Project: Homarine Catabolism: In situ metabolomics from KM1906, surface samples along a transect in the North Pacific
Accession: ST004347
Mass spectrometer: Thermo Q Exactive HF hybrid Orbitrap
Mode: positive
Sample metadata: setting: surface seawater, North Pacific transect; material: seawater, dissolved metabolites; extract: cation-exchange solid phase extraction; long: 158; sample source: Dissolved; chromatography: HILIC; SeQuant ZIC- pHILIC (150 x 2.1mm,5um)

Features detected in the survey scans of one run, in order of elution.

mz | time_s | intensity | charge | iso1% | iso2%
159.030 | 104 | 4.5e4 | - | - | -
181.105 | 104 | 4.5e4 | - | - | -
148.112 | 104 | 4.5e4 | - | - | -
157.086 | 104 | 4.4e4 | - | - | -
237.148 | 104 | 4.3e4 | - | - | -
235.169 | 104 | 4.3e4 | - | - | -
216.123 | 104 | 4.1e4 | - | - | -
246.206 | 104 | 4.1e4 | - | - | -
192.102 | 104 | 3.7e4 | - | - | -
120.056 | 104 | 3.5e4 | - | - | -
177.091 | 104 | 3.2e4 | - | - | -
257.233 | 104 | 3.2e4 | - | - | -
222.149 | 104 | 2.7e4 | - | - | -
193.134 | 104 | 2.7e4 | - | - | -
290.232 | 104 | 2.6e4 | - | - | -
138.066 | 104 | 2.6e4 | - | - | -
227.164 | 104 | 8.1e4 | - | - | -
231.159 | 104 | 7.2e4 | - | - | -
260.185 | 104 | 5.6e4 | - | - | -
197.117 | 104 | 5.5e4 | - | - | -
207.018 | 104 | 5.1e4 | - | - | -
288.217 | 104 | 5.0e4 | - | - | -
232.191 | 104 | 4.8e4 | - | - | -
119.086 | 104 | 4.5e4 | - | - | -
170.154 | 104 | 4.5e4 | - | - | -
273.253 | 104 | 3.9e4 | - | - | -
199.053 | 104 | 3.7e4 | - | - | -
110.072 | 104 | 3.4e4 | - | - | -
111.067 | 104 | 3.3e4 | - | - | -
475.297 | 104 | 3.2e4 | - | - | -
302.196 | 104 | 3.2e4 | - | - | -
164.107 | 105 | 8.0e4 | - | - | -
252.066 | 105 | 7.0e4 | - | - | -
236.185 | 105 | 6.3e4 | - | - | -
188.107 | 105 | 6.1e4 | - | - | -
136.112 | 105 | 5.9e4 | - | - | -
204.123 | 105 | 4.9e4 | - | - | -
82.066 | 105 | 4.5e4 | - | - | -
72.045 | 105 | 3.7e4 | - | - | -
99.044 | 105 | 3.0e4 | - | - | -
142.004 | 105 | 2.9e4 | - | - | -
318.228 | 105 | 2.6e4 | - | - | -
141.113 | 106 | 8.3e4 | - | - | -
229.202 | 106 | 7.8e4 | - | - | -
186.149 | 106 | 7.2e4 | - | - | -
203.139 | 106 | 6.2e4 | - | - | -
137.096 | 106 | 6.2e4 | - | - | -
254.222 | 106 | 6.0e4 | - | - | -
290.196 | 106 | 5.0e4 | - | - | -
186.091 | 106 | 4.4e4 | - | - | -
214.144 | 106 | 4.1e4 | - | - | -
330.227 | 106 | 3.6e4 | - | - | -
239.211 | 106 | 3.5e4 | - | - | -
147.080 | 106 | 3.3e4 | - | - | -
206.139 | 106 | 3.3e4 | - | - | -
129.091 | 106 | 3.2e4 | - | - | -
84.057 | 106 | 3.1e4 | - | - | -
190.144 | 106 | 3.1e4 | - | - | -
123.044 | 106 | 2.9e4 | - | - | -
223.133 | 106 | 2.9e4 | - | - | -
150.091 | 107 | 8.8e4 | - | - | -
131.107 | 107 | 6.5e4 | - | - | -
145.133 | 107 | 6.4e4 | - | - | -
243.243 | 107 | 5.6e4 | - | - | -
189.113 | 107 | 5.4e4 | - | - | -
476.306 | 107 | 4.4e4 | - | - | -
127.112 | 107 | 4.4e4 | - | - | -
133.101 | 107 | 4.2e4 | - | - | -
249.160 | 107 | 3.9e4 | - | - | -
113.060 | 107 | 3.9e4 | - | - | -
177.127 | 107 | 3.9e4 | - | - | -
135.117 | 107 | 3.9e4 | - | - | -
164.070 | 107 | 3.8e4 | - | - | -
174.149 | 107 | 3.7e4 | - | - | -
221.074 | 107 | 3.6e4 | - | - | -
335.978 | 107 | 3.4e4 | - | - | -
286.212 | 107 | 3.1e4 | - | - | -
186.952 | 107 | 3.1e4 | - | - | -
91.051 | 107 | 3.0e4 | - | - | -
190.123 | 107 | 2.8e4 | - | - | -
151.075 | 107 | 2.7e4 | - | - | -
218.131 | 107 | 2.6e4 | - | - | -
237.196 | 108 | 8.6e4 | - | - | -
154.123 | 108 | 7.6e4 | - | - | -
149.096 | 108 | 6.7e4 | - | - | -
86.097 | 108 | 6.4e4 | - | - | -
227.344 | 108 | 4.3e4 | - | - | -
135.096 | 108 | 4.2e4 | - | - | -
173.117 | 108 | 3.7e4 | - | - | -
66.034 | 108 | 3.4e4 | - | - | -
195.122 | 108 | 3.4e4 | - | - | -
208.133 | 108 | 3.2e4 | - | - | -
201.112 | 108 | 3.0e4 | - | - | -
123.081 | 109 | 8.2e4 | - | - | -
165.091 | 109 | 6.6e4 | - | - | -
93.041 | 109 | 6.2e4 | - | - | -
93.070 | 109 | 5.1e4 | - | - | -
218.175 | 109 | 4.7e4 | - | - | -
354.311 | 109 | 4.4e4 | - | - | -
81.070 | 109 | 4.0e4 | - | - | -
227.128 | 109 | 3.7e4 | - | - | -
71.050 | 109 | 3.6e4 | - | - | -
269.259 | 109 | 3.3e4 | - | - | -
99.092 | 109 | 3.2e4 | - | - | -
179.091 | 110 | 7.5e4 | - | - | -
176.107 | 110 | 7.1e4 | - | - | -
62.982 | 110 | 5.6e4 | - | - | -
217.191 | 110 | 3.8e4 | - | - | -
300.169 | 110 | 3.8e4 | - | - | -
243.207 | 110 | 3.4e4 | - | - | -
276.181 | 110 | 3.2e4 | - | - | -
474.894 | 110 | 2.7e4 | - | - | -
121.101 | 111 | 7.8e4 | - | - | -
182.118 | 111 | 7.6e4 | - | - | -
226.144 | 111 | 6.8e4 | - | - | -
381.347 | 111 | 6.4e4 | - | - | -
166.123 | 111 | 5.6e4 | - | - | -
165.102 | 111 | 5.5e4 | - | - | -
232.154 | 111 | 5.5e4 | - | - | -
228.159 | 111 | 5.5e4 | - | - | -
158.096 | 111 | 5.0e4 | - | - | -
196.097 | 111 | 4.5e4 | - | - | -
67.042 | 111 | 3.4e4 | - | - | -
204.159 | 111 | 3.1e4 | - | - | -
159.102 | 111 | 3.1e4 | - | - | -
158.081 | 111 | 2.9e4 | - | - | -
199.049 | 111 | 2.6e4 | - | - | -
288.180 | 111 | 2.5e4 | - | - | -
286.156 | 112 | 5.3e4 | - | - | -
195.092 | 112 | 3.7e4 | - | - | -
117.111 | 112 | 2.8e4 | - | - | -
213.113 | 112 | 2.6e4 | - | - | -
232.191 | 112 | 2.4e4 | - | - | -
223.154 | 113 | 6.8e4 | - | - | -
242.222 | 113 | 6.4e4 | - | - | -
122.097 | 113 | 6.3e4 | - | - | -
210.149 | 113 | 5.8e4 | - | - | -
133.084 | 113 | 3.6e4 | - | - | -
106.053 | 113 | 3.5e4 | - | - | -
353.936 | 113 | 3.3e4 | - | - | -
134.096 | 113 | 3.3e4 | - | - | -
99.081 | 113 | 2.9e4 | - | - | -
139.018 | 113 | 2.6e4 | - | - | -
369.135 | 113 | 6.9e4 | - | - | -
161.096 | 113 | 6.8e4 | - | - | -
345.168 | 113 | 6.2e4 | - | - | -
346.174 | 113 | 5.0e4 | - | - | -
327.201 | 113 | 4.8e4 | - | - | -
302.185 | 113 | 4.8e4 | - | - | -
210.133 | 113 | 4.6e4 | - | - | -
183.522 | 113 | 4.4e4 | - | - | -
184.820 | 113 | 3.7e4 | - | - | -
227.340 | 113 | 3.4e4 | - | - | -
222.149 | 113 | 3.4e4 | - | - | -
187.133 | 113 | 3.4e4 | - | - | -
301.178 | 113 | 3.2e4 | - | - | -
348.248 | 114 | 6.4e4 | - | - | -
105.045 | 114 | 4.8e4 | - | - | -
103.076 | 114 | 4.3e4 | - | - | -
314.181 | 114 | 4.2e4 | - | - | -
186.185 | 114 | 3.8e4 | - | - | -
680.480 | 114 | 3.6e4 | - | - | -
287.162 | 114 | 3.5e4 | - | - | -
160.133 | 114 | 3.4e4 | - | - | -
324.217 | 114 | 3.4e4 | - | - | -
262.201 | 114 | 2.9e4 | - | - | -
224.128 | 114 | 2.4e4 | - | - | -
144.081 | 115 | 8.7e4 | - | - | -
290.269 | 115 | 6.0e4 | - | - | -
226.053 | 115 | 3.8e4 | - | - | -
708.512 | 115 | 3.7e4 | - | - | -
138.066 | 115 | 3.3e4 | - | - | -
168.065 | 115 | 3.3e4 | - | - | -
138.055 | 115 | 3.2e4 | - | - | -
137.107 | 115 | 2.8e4 | - | - | -
84.056 | 115 | 2.7e4 | - | - | -
99.092 | 115 | 2.7e4 | - | - | -
199.053 | 115 | 2.3e4 | - | - | -
125.036 | 116 | 7.6e4 | - | - | -
121.029 | 116 | 5.9e4 | - | - | -
127.075 | 116 | 5.1e4 | - | - | -
133.086 | 116 | 3.6e4 | - | - | -
85.051 | 116 | 2.6e4 | - | - | -
125.060 | 117 | 8.5e4 | - | - | -
116.071 | 117 | 6.5e4 | - | - | -
298.156 | 117 | 5.6e4 | - | - | -
536.165 | 117 | 2.7e4 | - | - | -
109.076 | 117 | 2.7e4 | - | - | -
335.978 | 117 | 2.6e4 | - | - | -
158.060 | 117 | 2.6e4 | - | - | -
314.148 | 117 | 2.5e4 | - | - | -
274.274 | 118 | 8.2e4 | - | - | -
140.107 | 118 | 7.6e4 | - | - | -
229.155 | 118 | 5.4e4 | - | - | -
199.144 | 118 | 3.4e4 | - | - | -
224.185 | 118 | 3.4e4 | - | - | -
88.051 | 118 | 2.9e4 | - | - | -
318.027 | 118 | 2.3e4 | - | - | -
209.013 | 118 | 2.2e4 | - | - | -
209.138 | 119 | 4.9e4 | - | - | -
